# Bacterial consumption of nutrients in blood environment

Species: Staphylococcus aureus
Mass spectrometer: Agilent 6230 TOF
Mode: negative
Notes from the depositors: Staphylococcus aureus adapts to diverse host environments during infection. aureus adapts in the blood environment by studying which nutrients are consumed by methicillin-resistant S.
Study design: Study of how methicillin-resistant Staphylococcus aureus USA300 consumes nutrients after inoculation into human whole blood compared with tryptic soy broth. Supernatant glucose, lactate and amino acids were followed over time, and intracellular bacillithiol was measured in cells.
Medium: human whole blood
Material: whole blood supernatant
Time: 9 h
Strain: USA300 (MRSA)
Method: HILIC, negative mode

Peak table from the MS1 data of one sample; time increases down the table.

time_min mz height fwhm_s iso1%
3.91 224.511 6.8e3 8 -
3.91 451.127 6.3e3 13 -
3.91 229.109 6.0e3 25 -
3.93 198.926 1.4e4 60 -
3.93 256.926 1.3e4 25 -
3.93 321.914 1.3e4 38 -
3.93 387.117 9.3e3 16 -
3.93 186.004 7.1e3 17 -
3.93 318.918 6.0e3 23 -
3.94 840.531 2.8e4 15 56
3.94 303.921 1.5e4 55 -
3.94 902.525 1.4e4 21 -
3.94 336.911 9.1e3 5 -
3.94 320.915 8.2e3 27 -
3.94 379.086 8.0e3 19 -
3.94 248.039 7.9e3 31 -
3.94 867.547 7.7e3 18 85
3.94 277.907 7.6e3 19 -
3.94 164.835 6.8e3 79 -
3.94 898.495 6.1e3 12 -
3.94 503.150 5.9e3 37 -
3.96 240.939 1.2e4 13 -
3.96 525.229 8.6e3 21 -
3.96 207.004 8.0e3 8 -
3.96 1023.478 7.0e3 12 -
3.96 356.896 6.6e3 29 -
3.96 229.113 6.2e3 27 -
3.98 162.838 1.9e4 71 -
3.98 327.180 1.2e4 38 -
3.98 918.544 9.9e3 20 60
3.98 218.964 9.7e3 53 -
3.98 904.542 8.9e3 29 -
3.98 390.871 8.2e3 27 -
3.98 908.520 7.5e3 17 61
3.98 960.489 6.1e3 19 82
3.99 842.540 2.7e4 19 -
3.99 160.841 2.1e4 69 -
3.99 223.949 1.6e4 89 -
3.99 197.993 1.1e4 13 -
3.99 252.016 8.0e3 9 -
